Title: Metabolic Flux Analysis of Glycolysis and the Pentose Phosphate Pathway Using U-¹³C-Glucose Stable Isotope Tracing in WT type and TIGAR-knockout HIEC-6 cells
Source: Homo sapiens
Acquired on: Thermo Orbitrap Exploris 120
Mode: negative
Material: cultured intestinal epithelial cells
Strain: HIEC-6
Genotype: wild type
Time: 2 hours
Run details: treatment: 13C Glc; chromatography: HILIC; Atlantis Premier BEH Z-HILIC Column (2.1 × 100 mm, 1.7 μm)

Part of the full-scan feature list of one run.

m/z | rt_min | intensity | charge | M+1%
168.043 | 4.62 | 4.9e5 | - | -
655.223 | 4.62 | 4.8e5 | 1 | 18
209.155 | 4.62 | 4.7e5 | - | -
562.126 | 4.62 | 4.2e5 | 1 | 17
234.999 | 4.62 | 3.7e5 | - | -
356.040 | 4.62 | 3.5e5 | - | -
563.011 | 4.62 | 3.5e5 | - | -
175.072 | 4.62 | 2.3e5 | - | -
901.232 | 4.62 | 2.1e5 | - | -
656.108 | 4.62 | 2.0e5 | - | -
912.325 | 4.62 | 1.9e5 | 1 | 27
299.097 | 4.62 | 1.4e6 | 1 | 11
398.120 | 4.62 | 1.3e6 | 1 | 12
152.996 | 4.62 | 9.7e5 | 1 | 6
737.226 | 4.62 | 5.9e5 | 1 | 23
78.959 | 4.62 | 5.2e5 | - | -
388.149 | 4.62 | 4.6e5 | 1 | 12
168.989 | 4.62 | 3.6e5 | - | -
245.090 | 4.62 | 3.6e5 | - | -
288.120 | 4.62 | 3.1e5 | 1 | 15
819.229 | 4.62 | 2.9e5 | 1 | 27
271.001 | 4.62 | 2.5e5 | - | -
257.043 | 4.62 | 2.2e5 | - | -
253.009 | 4.62 | 2.2e5 | - | -
292.072 | 4.62 | 1.9e5 | - | -
165.040 | 4.63 | 1.1e6 | 1 | 6
114.020 | 4.63 | 1.0e6 | 1 | 5
480.123 | 4.63 | 5.6e5 | 1 | 16
95.025 | 4.63 | 3.9e5 | - | -
228.064 | 4.63 | 3.1e5 | - | -
384.172 | 4.63 | 3.0e5 | - | -
70.030 | 4.63 | 2.0e5 | - | -
243.077 | 4.63 | 1.9e5 | - | -
285.082 | 4.63 | 4.9e5 | - | -
170.057 | 4.63 | 3.8e5 | - | -
102.056 | 4.63 | 2.6e5 | - | -
361.138 | 4.64 | 1.0e6 | 1 | 17
213.049 | 4.64 | 2.5e5 | - | -
246.987 | 4.64 | 2.0e5 | - | -
245.076 | 4.64 | 7.4e5 | 1 | 9
608.033 | 4.65 | 1.8e5 | - | -
72.009 | 4.65 | 9.3e5 | 1 | 3
161.994 | 4.65 | 3.3e5 | - | -
186.038 | 4.65 | 1.6e6 | 1 | 7
159.939 | 4.65 | 6.1e5 | - | -
281.087 | 4.66 | 3.0e5 | 1 | 14
446.152 | 4.66 | 2.8e5 | 1 | 18
350.044 | 4.66 | 4.2e5 | 1 | 9
219.976 | 4.66 | 3.3e5 | - | -
234.070 | 4.66 | 2.9e5 | - | -
268.041 | 4.66 | 2.4e5 | - | -
117.929 | 4.67 | 1.4e6 | - | -
144.028 | 4.67 | 3.5e5 | - | -
220.974 | 4.67 | 3.5e5 | - | -
432.048 | 4.67 | 3.2e5 | - | -
144.944 | 4.67 | 2.7e5 | - | -
458.192 | 4.67 | 2.5e5 | - | -
265.995 | 4.67 | 2.1e5 | - | -
107.045 | 4.67 | 1.9e5 | - | -
232.057 | 4.67 | 1.8e5 | - | -
189.013 | 4.67 | 1.5e6 | 1 | 5
160.936 | 4.67 | 1.4e6 | - | -
161.994 | 4.67 | 5.2e5 | - | -
165.040 | 4.67 | 4.9e5 | - | -
114.949 | 4.67 | 4.7e5 | - | -
100.934 | 4.67 | 2.9e5 | - | -
477.069 | 4.67 | 2.4e5 | - | -
115.921 | 4.67 | 2.2e5 | - | -
559.072 | 4.67 | 1.9e5 | - | -
114.934 | 4.68 | 6.6e5 | - | -
192.911 | 4.68 | 4.1e5 | - | -
176.895 | 4.68 | 4.1e5 | - | -
514.051 | 4.68 | 2.6e5 | - | -
105.039 | 4.69 | 5.8e5 | - | -
238.913 | 4.69 | 4.2e5 | - | -
596.054 | 4.69 | 2.1e5 | - | -
176.895 | 4.70 | 5.6e5 | - | -
273.883 | 4.70 | 2.6e5 | - | -
272.883 | 4.70 | 1.2e6 | - | -
114.934 | 4.70 | 8.5e5 | - | -
236.953 | 4.70 | 7.3e5 | - | -
99.926 | 4.70 | 4.4e5 | - | -
117.929 | 4.70 | 1.8e6 | 1 | 8
118.927 | 4.70 | 5.1e5 | - | -
656.997 | 4.70 | 2.3e5 | - | -
314.930 | 4.70 | 1.8e5 | 1 | 24
192.911 | 4.71 | 6.5e5 | - | -
176.895 | 4.71 | 5.9e5 | - | -
134.895 | 4.71 | 4.6e5 | - | -
304.979 | 4.71 | 2.0e5 | - | -
177.903 | 4.71 | 1.8e5 | - | -
160.936 | 4.71 | 9.6e5 | - | -
196.903 | 4.71 | 2.7e5 | - | -
574.994 | 4.72 | 2.2e5 | - | -
410.987 | 4.72 | 2.2e5 | 1 | 15
480.985 | 4.72 | 2.5e5 | - | -
172.109 | 4.72 | 2.4e5 | - | -
190.986 | 4.72 | 2.0e5 | - | -
266.909 | 4.72 | 2.0e5 | - | -
278.981 | 4.73 | 1.3e6 | - | -
215.033 | 4.73 | 7.9e5 | 1 | 7
199.091 | 4.73 | 3.1e5 | - | -
87.009 | 4.73 | 2.1e5 | - | -
239.077 | 4.73 | 5.6e5 | 1 | 10
301.077 | 4.74 | 1.6e6 | 1 | 9
217.096 | 4.74 | 1.2e6 | - | -
161.046 | 4.74 | 6.3e5 | 1 | 7
308.099 | 4.74 | 2.3e5 | - | -
626.114 | 4.74 | 2.0e5 | - | -
343.123 | 4.74 | 1.3e6 | 1 | 14
484.090 | 4.74 | 3.7e5 | 1 | 20
566.093 | 4.74 | 2.7e5 | - | -
220.070 | 4.74 | 2.0e5 | - | -
180.078 | 4.75 | 1.5e6 | - | -
380.105 | 4.75 | 5.5e5 | 1 | 14
274.058 | 4.75 | 4.4e5 | - | -
701.196 | 4.75 | 3.8e5 | - | -
493.117 | 4.75 | 3.1e5 | - | -
559.172 | 4.75 | 1.9e5 | - | -
499.151 | 4.75 | 1.9e5 | - | -
537.190 | 4.75 | 1.3e6 | - | -
332.040 | 4.75 | 1.3e6 | 1 | 11
216.312 | 4.76 | 3.3e5 | - | -
512.105 | 4.76 | 2.2e5 | - | -
238.969 | 4.76 | 2.0e5 | - | -
128.035 | 4.76 | 8.3e5 | - | -
114.949 | 4.76 | 6.4e5 | - | -
383.169 | 4.76 | 5.2e5 | - | -
216.315 | 4.76 | 4.2e5 | - | -
155.083 | 4.76 | 4.0e5 | - | -
171.078 | 4.76 | 3.9e5 | - | -
113.072 | 4.76 | 3.3e5 | - | -
100.933 | 4.76 | 3.2e5 | - | -
728.213 | 4.76 | 2.9e5 | - | -
156.945 | 4.76 | 2.5e5 | - | -
471.161 | 4.76 | 2.4e5 | - | -
109.041 | 4.76 | 2.1e5 | - | -
119.017 | 4.76 | 2.0e5 | - | -
777.281 | 4.76 | 1.8e5 | - | -
145.062 | 4.77 | 1.7e6 | - | -
856.328 | 4.77 | 9.9e5 | 1 | 34
478.077 | 4.77 | 8.4e5 | 1 | 31
623.260 | 4.77 | 6.8e5 | 1 | 24
242.115 | 4.77 | 6.3e5 | - | -
379.149 | 4.77 | 4.7e5 | - | -
254.024 | 4.77 | 4.6e5 | - | -
466.175 | 4.77 | 4.4e5 | - | -
215.883 | 4.77 | 3.8e5 | - | -
779.292 | 4.77 | 3.4e5 | - | -
757.311 | 4.77 | 3.3e5 | - | -
862.348 | 4.77 | 2.7e5 | - | -
238.976 | 4.77 | 2.6e5 | - | -
130.087 | 4.77 | 2.5e5 | - | -
654.176 | 4.77 | 2.3e5 | - | -
763.330 | 4.77 | 2.0e5 | - | -
134.895 | 4.77 | 1.7e6 | - | -
651.178 | 4.77 | 1.4e6 | 1 | 37
460.155 | 4.77 | 1.3e6 | 1 | 17
333.038 | 4.77 | 6.4e5 | - | -
433.205 | 4.77 | 5.0e5 | - | -
657.198 | 4.77 | 4.1e5 | - | -
215.885 | 4.77 | 3.7e5 | - | -
699.243 | 4.77 | 3.5e5 | - | -
83.061 | 4.77 | 3.3e5 | - | -
606.827 | 4.77 | 2.6e5 | - | -
785.313 | 4.77 | 1.8e5 | - | -
280.003 | 4.78 | 8.8e5 | - | -
199.086 | 4.78 | 7.2e5 | - | -
100.934 | 4.78 | 3.2e5 | - | -
968.299 | 4.78 | 2.8e5 | - | -
538.194 | 4.78 | 2.6e5 | - | -
729.211 | 4.78 | 2.5e5 | - | -
258.110 | 4.78 | 6.6e5 | - | -
933.364 | 4.78 | 6.2e5 | 1 | 51
776.278 | 4.78 | 5.3e5 | - | -
858.282 | 4.78 | 1.8e5 | - | -
253.145 | 4.79 | 3.4e5 | - | -
214.049 | 4.79 | 2.4e5 | - | -
542.158 | 4.79 | 2.4e5 | - | -
200.095 | 4.79 | 1.9e5 | - | -
197.155 | 4.79 | 1.8e5 | - | -
238.081 | 4.79 | 8.4e5 | - | -
490.129 | 4.79 | 7.4e5 | - | -
619.193 | 4.79 | 6.6e5 | - | -
781.246 | 4.79 | 2.1e5 | - | -
477.169 | 4.79 | 1.9e5 | - | -
276.055 | 4.79 | 1.8e5 | - | -
301.077 | 4.79 | 1.5e6 | 1 | 13
320.084 | 4.79 | 5.8e5 | - | -
558.215 | 4.79 | 4.4e5 | - | -
98.949 | 4.79 | 3.3e5 | - | -
220.070 | 4.79 | 2.3e5 | - | -
626.115 | 4.79 | 1.9e5 | - | -
570.255 | 4.80 | 6.6e5 | - | -
462.108 | 4.80 | 4.3e5 | 1 | 16
402.087 | 4.80 | 3.3e5 | - | -
544.111 | 4.80 | 3.0e5 | - | -
131.035 | 4.80 | 2.7e5 | - | -
238.913 | 4.80 | 2.4e5 | - | -
356.017 | 4.80 | 2.2e5 | - | -
334.035 | 4.80 | 5.5e5 | 1 | 11
566.093 | 4.80 | 2.7e5 | - | -
142.925 | 4.80 | 2.2e5 | - | -
280.104 | 4.81 | 8.9e5 | 1 | 13
176.895 | 4.81 | 4.0e5 | - | -
192.911 | 4.81 | 3.3e5 | - | -
159.939 | 4.82 | 4.7e5 | - | -
114.934 | 4.82 | 6.7e5 | - | -
154.947 | 4.82 | 1.9e5 | - | -
266.909 | 4.82 | 1.8e5 | - | -
176.895 | 4.83 | 5.5e5 | - | -
492.175 | 4.83 | 3.7e5 | 1 | 20
118.927 | 4.83 | 3.7e5 | - | -
82.954 | 4.83 | 3.1e5 | - | -
203.023 | 4.83 | 2.1e5 | - | -
114.949 | 4.84 | 4.4e5 | - | -
286.104 | 4.84 | 2.7e5 | 1 | 13
242.115 | 4.84 | 5.2e5 | 1 | 15
311.045 | 4.84 | 1.7e6 | 1 | 8
338.064 | 4.84 | 1.3e6 | 1 | 8
581.099 | 4.84 | 3.2e5 | 1 | 20
499.095 | 4.84 | 2.8e5 | 1 | 19
195.051 | 4.84 | 2.3e5 | - | -
267.019 | 4.84 | 1.9e5 | - | -
154.062 | 4.84 | 1.8e5 | - | -
275.068 | 4.85 | 9.4e5 | 1 | 8
208.052 | 4.85 | 5.2e5 | - | -
417.093 | 4.85 | 2.2e5 | - | -
663.102 | 4.85 | 2.1e5 | 1 | 23
173.093 | 4.85 | 1.9e5 | - | -
203.023 | 4.85 | 2.1e5 | - | -
99.926 | 4.86 | 4.5e5 | - | -
135.895 | 4.86 | 2.5e5 | - | -
117.929 | 4.87 | 1.7e6 | - | -
114.934 | 4.87 | 7.7e5 | - | -
118.927 | 4.87 | 4.5e5 | - | -
305.023 | 4.88 | 7.6e5 | 1 | 10
574.994 | 4.88 | 1.9e5 | - | -
237.953 | 4.88 | 1.8e5 | - | -
160.936 | 4.88 | 2.7e5 | - | -
633.035 | 4.89 | 1.9e5 | - | -
236.953 | 4.89 | 1.0e6 | 1 | 4
192.911 | 4.89 | 9.3e5 | - | -
176.895 | 4.89 | 8.0e5 | - | -
223.020 | 4.89 | 6.1e5 | - | -
469.029 | 4.89 | 3.2e5 | - | -
410.987 | 4.89 | 2.2e5 | - | -
480.985 | 4.90 | 3.6e5 | - | -
551.032 | 4.90 | 2.8e5 | - | -
203.023 | 4.91 | 1.9e5 | - | -
387.026 | 4.91 | 5.6e5 | - | -
196.904 | 4.91 | 2.3e5 | - | -
201.025 | 4.92 | 1.3e6 | - | -
131.035 | 4.92 | 3.8e5 | 1 | 5
193.065 | 4.92 | 3.5e5 | - | -
562.988 | 4.93 | 1.9e5 | - | -
217.003 | 4.93 | 4.4e5 | - | -
142.020 | 4.93 | 3.6e5 | - | -
98.949 | 4.93 | 3.0e5 | - | -
481.983 | 4.94 | 6.2e5 | - | -
201.025 | 4.94 | 1.3e6 | - | -
193.065 | 4.94 | 7.1e5 | - | -
203.023 | 4.95 | 1.9e5 | - | -
190.986 | 4.95 | 2.7e5 | - | -
196.910 | 4.95 | 2.5e5 | - | -
398.982 | 4.95 | 2.4e5 | - | -
118.970 | 4.96 | 2.1e5 | - | -
114.934 | 4.97 | 6.8e5 | - | -
176.895 | 4.98 | 7.2e5 | - | -
399.980 | 4.98 | 3.3e5 | - | -
203.023 | 4.98 | 2.1e5 | 1 | 9
316.979 | 4.98 | 2.1e5 | - | -
201.025 | 5.00 | 1.4e6 | - | -
563.986 | 5.00 | 1.7e5 | - | -
236.971 | 5.01 | 1.4e6 | 1 | 7
114.934 | 5.01 | 6.6e5 | - | -
168.989 | 5.03 | 3.2e5 | - | -
194.910 | 5.03 | 2.3e5 | 1 | 16
235.979 | 5.03 | 2.3e5 | - | -
114.934 | 5.03 | 6.2e5 | - | -
118.927 | 5.03 | 4.0e5 | - | -
176.895 | 5.03 | 7.0e5 | - | -
271.001 | 5.03 | 2.3e5 | - | -
152.996 | 5.04 | 3.1e5 | - | -
98.949 | 5.04 | 3.0e5 | - | -
103.004 | 5.04 | 2.2e5 | - | -
136.892 | 5.05 | 1.3e6 | - | -
140.012 | 5.05 | 1.0e6 | - | -
284.920 | 5.05 | 2.8e5 | - | -
296.052 | 5.05 | 1.0e6 | - | -
216.099 | 5.05 | 5.8e5 | 1 | 10
185.057 | 5.05 | 2.8e5 | - | -
533.090 | 5.05 | 2.6e5 | 1 | 12
460.058 | 5.05 | 2.5e5 | 1 | 12
165.040 | 5.05 | 2.3e5 | - | -
272.007 | 5.05 | 2.2e5 | - | -
451.086 | 5.06 | 1.3e6 | 1 | 12
152.996 | 5.06 | 7.1e5 | 1 | 4
299.026 | 5.06 | 7.0e5 | 1 | 7
78.959 | 5.06 | 4.6e5 | - | -
195.051 | 5.06 | 4.0e5 | 1 | 9
330.987 | 5.06 | 2.9e5 | - | -
114.056 | 5.06 | 2.4e5 | - | -
217.059 | 5.06 | 2.3e5 | - | -
378.055 | 5.06 | 2.3e5 | - | -
542.061 | 5.06 | 2.2e5 | - | -
556.165 | 5.06 | 2.0e5 | 1 | 26
615.093 | 5.06 | 1.8e5 | 1 | 22
568.205 | 5.06 | 5.3e5 | 1 | 8
158.939 | 5.07 | 1.2e6 | - | -
266.909 | 5.07 | 3.0e5 | - | -
114.934 | 5.07 | 6.5e5 | - | -
117.929 | 5.08 | 1.5e6 | - | -
176.895 | 5.08 | 7.9e5 | - | -
132.900 | 5.08 | 2.2e5 | - | -
203.023 | 5.11 | 2.4e5 | - | -
194.909 | 5.11 | 2.2e5 | - | -
116.972 | 5.13 | 5.2e5 | - | -
201.025 | 5.14 | 1.6e6 | - | -
283.029 | 5.14 | 1.8e5 | - | -
98.949 | 5.17 | 4.6e5 | - | -
118.918 | 5.17 | 2.9e5 | - | -
82.954 | 5.17 | 3.0e5 | - | -
216.981 | 5.18 | 1.9e5 | - | -
201.025 | 5.19 | 1.7e6 | - | -
137.892 | 5.19 | 1.9e5 | - | -
203.023 | 5.20 | 2.7e5 | - | -
269.081 | 5.20 | 1.8e5 | 1 | 13
161.045 | 5.20 | 3.4e5 | - | -
346.056 | 5.20 | 2.4e5 | 1 | 14
176.895 | 5.21 | 6.0e5 | - | -
118.970 | 5.21 | 1.9e5 | - | -
238.969 | 5.22 | 2.4e5 | - | -
201.025 | 5.22 | 1.7e6 | - | -
116.972 | 5.22 | 5.0e5 | - | -
306.077 | 5.22 | 1.8e5 | - | -
99.045 | 5.23 | 3.4e5 | 1 | 12
161.046 | 5.23 | 1.1e6 | 1 | 8
664.118 | 5.23 | 2.6e5 | 1 | 19
203.023 | 5.23 | 2.5e5 | - | -
260.971 | 5.23 | 2.0e5 | - | -
78.959 | 5.24 | 2.7e5 | - | -
168.989 | 5.25 | 3.2e5 | - | -
176.895 | 5.25 | 6.4e5 | - | -
201.025 | 5.26 | 1.7e6 | 1 | 8
190.986 | 5.26 | 2.7e5 | - | -
192.911 | 5.26 | 7.3e5 | - | -
211.929 | 5.26 | 2.3e5 | - | -
202.026 | 5.27 | 2.3e5 | - | -
137.892 | 5.27 | 2.0e5 | - | -
118.918 | 5.28 | 2.4e5 | - | -
176.895 | 5.28 | 5.8e5 | - | -
82.954 | 5.28 | 5.6e5 | - | -
318.077 | 5.28 | 2.8e5 | 1 | 13
84.951 | 5.28 | 1.8e5 | - | -
203.023 | 5.29 | 2.2e5 | - | -
684.084 | 5.29 | 5.2e5 | 1 | 22
644.039 | 5.29 | 3.3e5 | 1 | 16
744.106 | 5.29 | 2.1e5 | 1 | 30
667.119 | 5.30 | 3.0e5 | 1 | 25
545.071 | 5.30 | 8.3e5 | 1 | 13
562.036 | 5.30 | 5.9e5 | 1 | 16
130.042 | 5.31 | 3.9e5 | - | -
184.971 | 5.31 | 9.9e5 | - | -
403.556 | 5.31 | 2.2e5 | - | -
181.976 | 5.32 | 8.2e5 | - | -
149.056 | 5.32 | 7.8e5 | - | -
831.138 | 5.32 | 3.0e5 | 1 | 37
316.024 | 5.32 | 2.9e5 | - | -
853.119 | 5.32 | 2.7e5 | 1 | 35
134.047 | 5.32 | 2.5e5 | - | -
201.981 | 5.32 | 9.9e5 | - | -
84.939 | 5.32 | 9.3e5 | - | -
231.099 | 5.32 | 4.7e5 | - | -
151.062 | 5.32 | 4.3e5 | - | -
113.926 | 5.32 | 2.0e5 | - | -
274.950 | 5.32 | 2.0e5 | - | -
98.939 | 5.33 | 1.1e6 | - | -
262.985 | 5.33 | 1.1e6 | 1 | 9
191.020 | 5.33 | 8.4e5 | 1 | 8
111.009 | 5.33 | 8.1e5 | - | -
163.966 | 5.33 | 4.1e5 | - | -
244.974 | 5.33 | 3.7e5 | - | -
209.950 | 5.33 | 3.6e5 | - | -
168.989 | 5.33 | 3.2e5 | - | -
225.966 | 5.33 | 2.4e5 | - | -
565.022 | 5.33 | 2.2e5 | - | -
506.086 | 5.33 | 2.0e5 | - | -
521.983 | 5.33 | 2.0e5 | - | -
156.960 | 5.33 | 1.9e5 | - | -
199.986 | 5.33 | 1.8e5 | - | -
542.031 | 5.33 | 1.7e5 | - | -
202.981 | 5.33 | 1.7e5 | - | -
150.059 | 5.33 | 1.6e6 | - | -
215.961 | 5.33 | 1.0e6 | 1 | 9
98.025 | 5.33 | 1.0e6 | - | -
349.019 | 5.33 | 1.0e6 | 1 | 10
166.960 | 5.33 | 1.0e6 | 1 | 9
261.987 | 5.33 | 8.5e5 | 1 | 13
371.001 | 5.33 | 8.2e5 | 1 | 7
